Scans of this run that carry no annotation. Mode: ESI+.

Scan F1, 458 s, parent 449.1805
strong (>30%): 449.1772
medium (5-30%): 105.0697 109.0646 123.0802 241.1219 283.1320 293.1536 353.1740 371.1851 385.1991 413.1945 417.1458 431.2130 447.3458

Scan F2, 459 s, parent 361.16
strong (>30%): 361.1635
medium (5-30%): 171.1166 241.1226 255.1376 269.1540 283.1330 297.1482 301.1437 315.1586 315.1959 325.1427 329.1393 343.1555 343.1867

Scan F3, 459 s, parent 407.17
strong (>30%): 407.1668
medium (5-30%): 107.0859 241.1229 255.1382 301.1420 311.1632 315.1581 329.1369 329.1742 343.1902 371.1848 375.1405 389.1511 389.2007

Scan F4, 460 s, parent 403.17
strong (>30%): 403.1737
medium (5-30%): 229.1230 265.1232 269.1530 283.1340 297.1478 325.1421 325.1794 343.1547 357.1690 357.2076 371.1504 385.1637 385.2025

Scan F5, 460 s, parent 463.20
strong (>30%): 463.1951
medium (5-30%): 95.0857 107.0858 159.0810 187.1119 279.1380 325.1429 339.1596 357.1713 385.1631 413.1577 431.1715 445.1815 445.2269

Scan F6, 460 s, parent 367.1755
strong (>30%): 173.0965 187.1119 215.1071 229.1226 243.1384 247.1322 257.1181 271.1327 275.1280 289.1436 307.1534 335.1487 349.1655 367.1802

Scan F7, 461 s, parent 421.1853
strong (>30%): 421.1840
medium (5-30%): 107.0856 227.1066 255.1386 269.1528 283.1329 301.1436 315.1585 325.1431 343.1543 357.1701 361.1637 389.1599 403.1703

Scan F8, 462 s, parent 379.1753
strong (>30%): 241.1229 301.1433 361.1631 379.1745
medium (5-30%): 213.1281 227.1070 255.1376 259.1329 273.1488 287.1283 319.1546 329.1382 333.1702 347.1484

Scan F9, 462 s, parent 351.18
strong (>30%): 203.1065 231.1026 245.1177 245.1537 255.1378 259.1325 273.1483 287.1639 301.1432 305.1750 315.1588 319.1544 333.1697 351.1805

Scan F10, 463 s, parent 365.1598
strong (>30%): 301.1797 329.1748 347.1859 365.1583
medium (5-30%): 145.1014 171.1169 199.1120 241.1227 259.1333 287.1277 287.1592 305.1381 315.1586 333.1688

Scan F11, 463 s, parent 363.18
strong (>30%): 257.1541 271.1696 285.1487 299.1641 317.1749 327.1601 345.1700 363.1801
medium (5-30%): 157.1014 171.1171 225.1284 239.1438 257.1171 303.1586

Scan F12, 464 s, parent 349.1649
strong (>30%): 271.1329 285.1485 303.1586 331.1537 349.1640
medium (5-30%): 159.1171 225.1282 229.1228 243.1387 257.1537 271.1690 285.1847 289.1436 331.1906

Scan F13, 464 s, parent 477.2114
strong (>30%): 477.2147
medium (5-30%): 81.0702 83.0495 107.0856 109.0651 119.0857 145.1015 159.0810 243.1388 293.1537 339.1591 445.1840 447.3464 459.1994

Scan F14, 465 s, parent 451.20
strong (>30%): 451.2041
medium (5-30%): 107.0856 119.0858 157.1017 167.0706 267.1380 299.1279 313.1432 341.1390 355.1542 401.1589 419.1705 433.1795 447.3481

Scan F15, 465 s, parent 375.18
strong (>30%): 375.1800
medium (5-30%): 241.1227 251.1427 255.1377 269.1534 283.1694 297.1487 311.1641 315.1588 325.1442 329.1751 339.1626 343.1551 357.1705

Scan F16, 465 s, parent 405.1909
strong (>30%): 405.1911
medium (5-30%): 133.1016 267.1379 281.1535 285.1486 295.1700 299.1642 327.1597 341.1757 345.1708 359.1854 369.1691 373.1658 387.1791

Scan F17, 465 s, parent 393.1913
strong (>30%): 241.1236 255.1386 269.1529 273.1481 287.1330 287.1643 297.1482 301.1437 315.1588 333.1698 343.1547 361.1657 375.1805 393.1917

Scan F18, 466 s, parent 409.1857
strong (>30%): 243.1381 271.1329 285.1483 299.1273 313.1428 331.1540 377.1598 391.1754 409.1872
medium (5-30%): 215.1075 229.1230 253.1218 257.1175 359.1478

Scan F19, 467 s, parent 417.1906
strong (>30%): 417.1904
medium (5-30%): 107.0854 109.0651 109.1013 157.1011 159.0808 185.1326 311.1646 339.1574 353.1759 357.1690 371.1866 385.1644 399.1768

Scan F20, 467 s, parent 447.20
strong (>30%): 93.0700 107.0861 119.0858 123.0807 133.1015 145.1015 161.0969 173.0967 187.1122 309.1482 369.1685 415.1740 429.1840 429.2346

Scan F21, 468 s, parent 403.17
strong (>30%): 403.1737
medium (5-30%): 183.1168 279.1387 297.1490 311.1633 325.1808 339.1965 343.1540 357.1682 357.2077 367.1910 371.1465 385.1583 385.2090

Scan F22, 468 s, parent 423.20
strong (>30%): 107.0857 201.0915 243.1379 267.1381 299.1272 327.1591 331.1545 345.1700 359.1875 373.1660 387.1805 391.1361 391.1819 405.1934

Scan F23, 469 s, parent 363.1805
strong (>30%): 257.1529 271.1690 285.1486 299.1642 303.1590 317.1753 345.1703 363.1808
medium (5-30%): 171.1171 203.1069 239.1433 243.1379 327.1589 331.1552

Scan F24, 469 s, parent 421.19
strong (>30%): 421.1894
medium (5-30%): 119.0857 215.1072 265.1228 297.1476 315.1582 343.1537 357.1694 357.2071 361.1651 371.1480 385.1632 389.1615 403.1695

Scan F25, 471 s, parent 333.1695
strong (>30%): 287.1639 315.1586 333.1691
medium (5-30%): 145.1013 157.1018 171.1171 213.1276 227.1429 245.1537 255.1383 269.1536 273.1488 301.1416 315.1954

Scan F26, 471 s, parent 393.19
strong (>30%): 227.1427 241.1232 255.1386 269.1535 287.1633 297.1484 315.1587 329.1748 343.1543 347.1870 361.1680 375.1808 393.1916
medium (5-30%): 283.1323

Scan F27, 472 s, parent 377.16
strong (>30%): 377.1574
medium (5-30%): 225.1284 229.1229 239.1433 271.1664 281.1533 299.1277 299.1641 313.1796 317.1381 327.1595 341.1756 345.1704 359.1859

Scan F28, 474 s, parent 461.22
strong (>30%): 461.2232
medium (5-30%): 95.0859 107.0855 109.1011 119.0861 121.0648 281.1527 337.1792 355.1902 383.1870 397.2033 417.1856 429.1524 443.2065

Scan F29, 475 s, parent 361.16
strong (>30%): 361.1634
medium (5-30%): 157.1016 227.1073 241.1223 255.1388 269.1543 283.1331 283.1691 297.1490 301.1431 315.1584 329.1379 343.1540 343.1916

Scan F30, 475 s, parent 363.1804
strong (>30%): 285.1483 299.1639 317.1749 345.1707 363.1802
medium (5-30%): 197.1328 225.1283 229.1228 257.1540 271.1697 303.1589 313.1440 327.1594 331.1543

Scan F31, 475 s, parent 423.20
strong (>30%): 119.0857 211.1121 229.1224 257.1173 267.1386 285.1476 289.1438 299.1635 313.1439 327.1587 345.1706 359.1859 373.1650 405.1918

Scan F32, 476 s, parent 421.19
strong (>30%): 421.1890
medium (5-30%): 119.0857 133.1014 215.1072 241.1229 283.1324 325.1432 325.1797 329.1377 343.1550 343.1914 389.1588 403.1692 403.2142

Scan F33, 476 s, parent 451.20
strong (>30%): 451.2032
medium (5-30%): 133.1016 135.0807 157.1016 229.1228 253.1227 267.1383 281.1175 295.1329 341.1754 355.1914 419.1675 433.1772 447.3466

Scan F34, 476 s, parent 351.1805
strong (>30%): 171.1174 213.1275 217.1226 231.1382 245.1548 255.1382 259.1327 273.1486 287.1641 305.1745 315.1585 319.1537 333.1696 351.1808

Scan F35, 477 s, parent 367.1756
strong (>30%): 187.1119 215.1075 229.1230 243.1383 247.1328 261.1480 271.1330 289.1436 303.1586 307.1536 321.1721 335.1492 349.2021 367.1804

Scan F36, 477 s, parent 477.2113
strong (>30%): 477.2151
medium (5-30%): 107.0856 119.0857 149.0959 161.0961 171.1172 297.1486 339.1599 353.1745 399.1802 427.1756 445.1841 447.3486 459.1966

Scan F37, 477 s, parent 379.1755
strong (>30%): 379.1737
medium (5-30%): 171.1171 241.1231 255.1380 259.1328 269.1180 273.1482 283.1326 301.1431 319.1542 329.1392 333.1685 347.1483 361.1628

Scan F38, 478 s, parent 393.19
strong (>30%): 255.1375 297.1484 301.1439 315.1590 343.1544 347.1867 393.1915
medium (5-30%): 269.1534 273.1486 287.1641 333.1697 361.1272 361.1647 375.1805

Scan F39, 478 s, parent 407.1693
strong (>30%): 407.1662
medium (5-30%): 227.1082 241.1222 255.1367 269.1184 301.1417 329.1369 329.1740 343.1903 357.1692 371.1862 375.1397 375.1808 389.1988

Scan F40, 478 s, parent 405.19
strong (>30%): 405.1902
medium (5-30%): 107.0857 183.1171 281.1539 285.1483 299.1631 309.1478 313.1432 327.1595 345.1710 359.1853 369.1705 373.1650 387.1795

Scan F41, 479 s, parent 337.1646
strong (>30%): 133.1013 171.1174 199.1124 213.1274 217.1223 231.1382 241.1226 245.1173 259.1334 277.1443 291.1596 305.1380 319.1546 337.1644

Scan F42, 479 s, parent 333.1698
strong (>30%): 269.1537 287.1641 315.1588 333.1696
medium (5-30%): 171.1179 185.1326 213.1275 227.1085 227.1441 241.1227 245.1535 255.1381 273.1486 315.1959

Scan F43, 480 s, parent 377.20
strong (>30%): 199.1119 257.1534 271.1687 281.1528 299.1634 313.1789 317.1379 317.1686 327.1579 331.1898 341.1742 345.1345 359.1855 377.1966

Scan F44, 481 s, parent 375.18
strong (>30%): 375.1793
medium (5-30%): 171.1170 199.1116 209.1332 213.1278 269.1533 283.1692 297.1476 311.1639 315.1595 325.1429 329.1745 343.1542 357.1698

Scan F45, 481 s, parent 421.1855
strong (>30%): 421.1877
medium (5-30%): 173.0972 241.1238 255.1405 283.1351 297.1507 329.1408 329.1781 343.1555 343.1938 361.1668 389.1602 403.1776 403.2213

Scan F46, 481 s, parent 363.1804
strong (>30%): 285.1485 317.1750 331.1539 345.1704 363.1802
medium (5-30%): 171.1166 239.1432 243.1020 257.1183 257.1539 271.1697 299.1641 303.1582 327.1594

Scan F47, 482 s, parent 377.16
strong (>30%): 377.1574
medium (5-30%): 211.1481 257.1179 281.1528 285.1489 299.1638 313.1793 317.1745 327.1592 331.1911 341.1757 345.1343 345.1658 359.1861

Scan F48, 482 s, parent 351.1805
strong (>30%): 227.1434 231.1373 245.1541 255.1382 259.1327 273.1487 287.1640 291.1589 301.1435 305.1747 315.1583 319.1543 333.1696 351.1807

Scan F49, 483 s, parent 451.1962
strong (>30%): 95.0495 119.0855 121.1014 123.0806 257.1181 271.1347 313.1440 323.1657 355.1546 373.1654 405.1912 415.1729 419.1690 433.1816

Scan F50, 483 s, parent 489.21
strong (>30%): 489.2121
medium (5-30%): 107.0859 109.1014 121.1012 123.0809 133.1012 145.1018 159.1174 457.1872
weak (<5%): 95.0853 109.0649 231.1014 365.1747 379.1921

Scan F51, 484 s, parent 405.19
strong (>30%): 405.1905
medium (5-30%): 95.0856 107.0856 145.1017 243.1387 267.1377 281.1537 285.1483 313.1790 327.1590 341.1742 345.1711 373.1658 387.1772

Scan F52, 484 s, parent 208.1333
strong (>30%): 84.9599 102.9704 143.9971 208.1335
medium (5-30%): 120.9810 125.9865 138.9917 162.0074
weak (<5%): 149.0600 165.0795 167.0128

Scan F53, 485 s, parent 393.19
strong (>30%): 255.1378 269.1538 315.1589 333.1698 347.1869 361.1649 375.1782 393.1915
medium (5-30%): 157.1020 199.1123 213.1270 287.1643 297.1482 329.1745

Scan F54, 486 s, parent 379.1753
strong (>30%): 347.1496 379.1744
medium (5-30%): 227.1068 241.1230 255.1373 259.1320 283.1336 287.1281 301.1428 315.1591 319.1544 329.1384 333.1701 361.1654

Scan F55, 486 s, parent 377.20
strong (>30%): 299.1642 345.1334 359.1858 377.1970
medium (5-30%): 171.1174 225.1280 229.1231 239.1080 271.1687 299.1281 313.1791 327.1576 331.1903 345.1713

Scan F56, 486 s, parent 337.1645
strong (>30%): 217.1227 245.1172 259.1328 319.1531 337.1638
medium (5-30%): 83.0494 153.0551 203.1069 231.1379 237.1116 273.1490 277.1437 291.1588 305.1383

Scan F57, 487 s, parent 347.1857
strong (>30%): 301.1798 329.1750 347.1854
medium (5-30%): 171.1173 199.1117 227.1069 241.1226 241.1598 255.1385 255.1739 269.1530 283.1690 287.1288 287.1594

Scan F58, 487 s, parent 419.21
strong (>30%): 341.1756 387.1422 387.1813 401.1953 419.2111
medium (5-30%): 119.0857 133.1012 159.1168 195.1168 295.1693 299.1285 313.1806 323.1642 359.1862

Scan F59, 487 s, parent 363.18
strong (>30%): 285.1485 317.1746 345.1705 363.1801
medium (5-30%): 171.1168 215.1068 239.1431 243.1385 257.1537 271.1332 299.1645 303.1583 327.1594 331.1534

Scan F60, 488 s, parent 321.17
strong (>30%): 243.1381 257.1538 261.1491 275.1640 303.1590 321.1696
medium (5-30%): 145.1013 159.1174 171.1174 187.1119 201.1276 215.1439 285.1486 289.1429

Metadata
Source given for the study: environmental samples
Mass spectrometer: Q Exactive
Preparation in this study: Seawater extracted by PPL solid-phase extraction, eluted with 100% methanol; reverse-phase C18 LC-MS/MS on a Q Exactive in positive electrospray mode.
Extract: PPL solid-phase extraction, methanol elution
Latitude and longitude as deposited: 34.85 N, 121.45 W
Method: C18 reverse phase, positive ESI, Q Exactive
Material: seawater dissolved organic matter
Study: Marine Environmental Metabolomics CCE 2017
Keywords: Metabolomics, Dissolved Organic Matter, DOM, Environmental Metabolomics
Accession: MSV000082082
